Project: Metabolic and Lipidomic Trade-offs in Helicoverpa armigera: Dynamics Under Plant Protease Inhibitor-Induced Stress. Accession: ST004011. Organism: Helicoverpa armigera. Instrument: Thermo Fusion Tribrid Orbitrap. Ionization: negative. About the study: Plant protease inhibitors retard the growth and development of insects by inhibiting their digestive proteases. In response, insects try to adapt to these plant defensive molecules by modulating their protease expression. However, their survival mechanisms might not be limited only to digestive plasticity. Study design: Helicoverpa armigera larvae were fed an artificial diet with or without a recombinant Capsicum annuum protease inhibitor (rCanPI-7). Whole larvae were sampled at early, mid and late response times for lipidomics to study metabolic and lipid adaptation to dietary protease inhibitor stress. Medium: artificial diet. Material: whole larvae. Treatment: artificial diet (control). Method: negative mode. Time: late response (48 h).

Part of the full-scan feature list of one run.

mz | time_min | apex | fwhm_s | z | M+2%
608.8085 | 0.07 | 9.2e4 | 10 | - | -
328.8267 | 0.07 | 3.4e4 | 6 | - | -
275.8796 | 0.07 | 1.8e4 | 8 | - | -
606.8134 | 0.07 | 1.4e4 | 11 | - | -
539.8241 | 0.07 | 1.3e4 | 10 | - | -
265.8509 | 0.07 | 1.1e4 | 9 | - | -
316.8743 | 0.10 | 3.5e4 | 23 | - | -
456.8612 | 0.11 | 3.5e4 | 23 | - | -
392.8953 | 0.11 | 2.4e4 | 20 | - | -
542.8213 | 0.11 | 2.2e4 | 13 | - | -
332.8691 | 0.11 | 1.6e4 | 18 | - | -
531.8687 | 0.13 | 1.2e4 | 28 | - | -
524.8486 | 0.14 | 3.2e4 | 28 | - | -
478.8519 | 0.14 | 1.2e4 | 23 | - | -
452.8495 | 0.20 | 2.9e4 | 30 | 1 | -
464.8781 | 0.27 | 2.4e4 | 23 | - | -
724.7989 | 0.29 | 1.0e4 | 16 | - | -
385.9385 | 0.36 | 1.5e4 | 23 | - | -
418.8304 | 0.37 | 1.4e4 | 21 | - | -
536.8841 | 0.39 | 3.0e4 | 20 | 1 | -
444.8908 | 0.39 | 1.8e4 | 18 | - | -
376.9033 | 0.39 | 1.6e4 | 19 | - | -
526.8657 | 0.39 | 1.1e4 | 21 | - | -
724.8727 | 0.40 | 3.3e4 | 14 | 1 | -
453.9261 | 0.40 | 1.8e4 | 21 | 1 | -
308.9160 | 0.40 | 1.3e4 | 23 | - | -
332.9217 | 0.40 | 1.1e4 | 20 | - | -
458.8887 | 0.42 | 2.0e4 | 17 | - | -
537.9002 | 0.42 | 1.5e4 | 18 | - | -
578.8689 | 0.43 | 4.3e4 | 19 | - | -
646.8566 | 0.43 | 2.8e4 | 18 | - | -
714.8441 | 0.43 | 1.7e4 | 17 | - | -
566.9031 | 0.43 | 1.6e4 | 19 | - | -
458.8791 | 0.43 | 1.5e4 | 20 | - | -
576.8641 | 0.43 | 1.5e4 | 13 | - | -
508.8770 | 0.43 | 1.2e4 | 14 | - | -
442.8938 | 0.44 | 5.5e4 | 19 | - | -
604.8715 | 0.44 | 2.6e4 | 17 | - | -
718.8556 | 0.44 | 2.4e4 | 18 | - | -
390.8918 | 0.44 | 1.5e4 | 21 | - | -
580.8657 | 0.44 | 1.4e4 | 18 | - | -
401.9252 | 0.44 | 1.4e4 | 21 | - | -
708.8272 | 0.44 | 1.0e4 | 16 | - | -
656.8851 | 0.45 | 5.5e4 | 19 | - | -
650.8682 | 0.45 | 4.1e4 | 19 | 1 | -
486.8179 | 0.45 | 1.1e4 | 19 | - | -
514.8931 | 0.47 | 8.1e4 | 21 | 1 | -
510.8812 | 0.47 | 5.0e4 | 20 | 1 | 34
306.9190 | 0.47 | 4.4e4 | 21 | - | -
242.9434 | 0.47 | 3.1e4 | 24 | - | -
390.9010 | 0.47 | 2.5e4 | 20 | - | -
238.9316 | 0.47 | 2.3e4 | 21 | - | -
504.8643 | 0.47 | 2.0e4 | 18 | - | -
640.8395 | 0.47 | 1.9e4 | 15 | - | -
792.8601 | 0.47 | 1.8e4 | 19 | - | -
672.8591 | 0.47 | 1.3e4 | 19 | - | -
740.8465 | 0.47 | 9.6e3 | 18 | - | -
378.9182 | 0.48 | 8.6e4 | 22 | - | -
582.8807 | 0.48 | 7.0e4 | 19 | - | -
362.9407 | 0.48 | 4.1e4 | 23 | 1 | -
468.8965 | 0.48 | 2.5e4 | 21 | - | -
400.9091 | 0.48 | 2.0e4 | 20 | - | -
498.9156 | 0.48 | 1.9e4 | 21 | - | -
786.8431 | 0.48 | 1.7e4 | 15 | - | -
368.8895 | 0.48 | 1.7e4 | 21 | - | -
322.9043 | 0.48 | 1.6e4 | 19 | 1 | -
516.8472 | 0.48 | 9.4e3 | 9 | - | -
446.9057 | 0.50 | 7.6e4 | 21 | - | -
374.9064 | 0.50 | 4.6e4 | 21 | - | -
310.9308 | 0.50 | 4.4e4 | 22 | - | -
322.9136 | 0.50 | 3.1e4 | 21 | - | -
436.8771 | 0.50 | 1.9e4 | 19 | - | -
572.8516 | 0.50 | 1.9e4 | 17 | - | -
469.9127 | 0.50 | 1.7e4 | 17 | - | -
333.9380 | 0.50 | 1.5e4 | 19 | - | -
634.8906 | 0.50 | 1.1e4 | 18 | 1 | -
440.8894 | 0.50 | 1.0e4 | 7 | - | -
380.8723 | 0.50 | 9.6e3 | 14 | - | -
337.0778 | 0.54 | 7.8e4 | 4 | - | -
549.1683 | 0.54 | 3.3e4 | 6 | - | -
345.0882 | 0.57 | 8.9e4 | 8 | - | -
379.0832 | 0.57 | 6.8e4 | 6 | - | -
361.0907 | 0.57 | 5.0e4 | 6 | - | -
323.0890 | 0.57 | 4.9e4 | 6 | - | -
290.0887 | 0.57 | 3.6e4 | 11 | - | -
282.0849 | 0.60 | 9.1e4 | 11 | - | -
491.1419 | 0.60 | 7.6e4 | 11 | - | -
597.1856 | 0.60 | 7.5e4 | 8 | - | -
372.1055 | 0.60 | 6.9e4 | 7 | - | -
341.1094 | 0.60 | 6.6e4 | 10 | - | -
347.1470 | 0.60 | 6.1e4 | 11 | - | -
335.1467 | 0.60 | 5.9e4 | 11 | - | -
371.1199 | 0.60 | 5.7e4 | 9 | - | -
446.2155 | 0.60 | 5.1e4 | 11 | - | -
526.2800 | 0.60 | 4.7e4 | 13 | - | -
414.1087 | 0.60 | 4.0e4 | 5 | - | -
413.1057 | 0.60 | 3.8e4 | 7 | - | -
633.3274 | 0.60 | 3.7e4 | 9 | - | -
326.1252 | 0.60 | 3.4e4 | 14 | - | -
307.0942 | 0.60 | 3.3e4 | 16 | - | -
345.0829 | 0.60 | 3.1e4 | 9 | - | -
233.0783 | 0.60 | 3.1e4 | 9 | - | -
328.1522 | 0.60 | 2.9e4 | 7 | - | -
323.0292 | 0.60 | 2.9e4 | 13 | - | -
551.2849 | 0.60 | 2.8e4 | 9 | - | -
333.1311 | 0.60 | 2.8e4 | 11 | - | -
341.1837 | 0.60 | 2.8e4 | 9 | - | -
395.1572 | 0.60 | 2.7e4 | 9 | - | -
291.7858 | 0.60 | 2.7e4 | 15 | - | -
453.2001 | 0.60 | 2.7e4 | 11 | - | -
599.1821 | 0.60 | 2.6e4 | 6 | - | -
272.1258 | 0.60 | 2.6e4 | 9 | - | -
271.1305 | 0.60 | 2.6e4 | 9 | - | -
264.1094 | 0.60 | 2.4e4 | 10 | - | -
341.1471 | 0.60 | 2.3e4 | 9 | - | -
377.1361 | 0.63 | 9.0e4 | 13 | - | -
361.1607 | 0.63 | 9.0e4 | 13 | - | -
312.0611 | 0.63 | 8.0e4 | 7 | - | -
277.1199 | 0.63 | 8.0e4 | 11 | - | -
279.0661 | 0.63 | 7.5e4 | 5 | - | -
277.0547 | 0.63 | 6.8e4 | 7 | - | -
275.0698 | 0.63 | 5.9e4 | 5 | - | -
299.0779 | 0.63 | 5.7e4 | 11 | - | -
389.1322 | 0.63 | 5.6e4 | 9 | - | -
288.0843 | 0.63 | 5.3e4 | 11 | - | -
450.2368 | 0.63 | 5.2e4 | 13 | - | -
471.0771 | 0.63 | 5.1e4 | 7 | - | -
435.2252 | 0.63 | 5.0e4 | 13 | - | -
444.1246 | 0.63 | 4.9e4 | 7 | - | -
284.1622 | 0.63 | 4.9e4 | 11 | - | -
475.1468 | 0.63 | 4.9e4 | 11 | - | -
284.1258 | 0.63 | 4.8e4 | 9 | - | -
297.1462 | 0.63 | 4.7e4 | 7 | - | -
407.1933 | 0.63 | 4.5e4 | 14 | - | -
258.1464 | 0.63 | 4.4e4 | 9 | - | -
270.1466 | 0.63 | 4.1e4 | 11 | - | -
400.1128 | 0.63 | 4.0e4 | 11 | - | -
349.1248 | 0.63 | 3.8e4 | 7 | - | -
328.1885 | 0.63 | 3.7e4 | 11 | - | -
460.1478 | 0.63 | 3.7e4 | 7 | - | -
278.1252 | 0.63 | 3.7e4 | 9 | - | -
356.1844 | 0.63 | 3.4e4 | 13 | - | -
355.1638 | 0.63 | 3.3e4 | 13 | - | -
458.2158 | 0.63 | 3.2e4 | 13 | - | -
397.2101 | 0.63 | 3.2e4 | 7 | - | -
299.0639 | 0.63 | 3.1e4 | 7 | - | -
455.2777 | 0.63 | 3.1e4 | 15 | - | -
389.1829 | 0.63 | 3.0e4 | 9 | - | -
342.1677 | 0.63 | 3.0e4 | 9 | - | -
286.1779 | 0.63 | 2.9e4 | 9 | - | -
279.1468 | 0.63 | 2.9e4 | 9 | - | -
296.1002 | 0.63 | 2.7e4 | 9 | - | -
300.1572 | 0.63 | 2.6e4 | 9 | - | -
376.1885 | 0.63 | 2.6e4 | 7 | - | -
286.1414 | 0.63 | 2.5e4 | 7 | - | -
363.1772 | 0.63 | 2.5e4 | 9 | - | -
333.1676 | 0.63 | 2.5e4 | 9 | - | -
294.0838 | 0.63 | 2.5e4 | 11 | - | -
291.0992 | 0.63 | 2.4e4 | 9 | - | -
474.1830 | 0.63 | 2.4e4 | 7 | - | -
342.1198 | 0.63 | 2.1e4 | 11 | - | -
527.0805 | 0.63 | 2.0e4 | 10 | - | -
375.1777 | 0.63 | 1.8e4 | 9 | - | -
275.1043 | 0.66 | 9.3e4 | 11 | - | -
281.1084 | 0.66 | 9.0e4 | 9 | 1 | 40
311.1025 | 0.66 | 7.7e4 | 7 | - | -
620.1924 | 0.66 | 7.1e4 | 7 | - | -
273.0502 | 0.66 | 6.4e4 | 7 | - | -
541.2423 | 0.66 | 6.1e4 | 7 | - | -
267.1469 | 0.66 | 5.7e4 | 11 | - | -
268.1045 | 0.66 | 5.2e4 | 9 | - | -
413.0498 | 0.66 | 5.1e4 | 7 | - | -
314.1729 | 0.66 | 5.0e4 | 11 | - | -
353.1836 | 0.66 | 5.0e4 | 13 | - | -
325.0817 | 0.66 | 4.7e4 | 13 | - | -
605.1149 | 0.66 | 4.4e4 | 7 | - | -
297.1198 | 0.66 | 4.3e4 | 11 | - | -
312.0957 | 0.66 | 4.0e4 | 11 | - | -
324.1572 | 0.66 | 3.8e4 | 9 | - | -
280.1043 | 0.66 | 3.8e4 | 11 | - | -
340.1257 | 0.66 | 3.7e4 | 11 | - | -
460.1831 | 0.66 | 3.6e4 | 7 | - | -
312.1572 | 0.66 | 3.6e4 | 11 | - | -
385.1405 | 0.66 | 3.4e4 | 9 | - | -
292.1044 | 0.66 | 3.3e4 | 11 | - | -
255.0893 | 0.66 | 3.2e4 | 11 | - | -
283.0703 | 0.66 | 3.0e4 | 11 | - | -
375.1669 | 0.66 | 2.9e4 | 20 | - | -
379.1727 | 0.66 | 2.9e4 | 9 | - | -
258.1830 | 0.66 | 2.9e4 | 9 | - | -
265.1311 | 0.66 | 2.8e4 | 7 | - | -
452.2430 | 0.66 | 2.7e4 | 14 | - | -
391.2093 | 0.66 | 2.5e4 | 7 | - | -
286.1303 | 0.66 | 2.5e4 | 7 | - | -
376.1023 | 0.66 | 2.4e4 | 9 | - | -
322.1149 | 0.66 | 2.4e4 | 9 | - | -
300.0860 | 0.66 | 2.4e4 | 9 | - | -
271.1042 | 0.66 | 2.3e4 | 7 | - | -
285.1462 | 0.66 | 2.2e4 | 11 | - | -
342.1067 | 0.66 | 2.2e4 | 7 | - | -
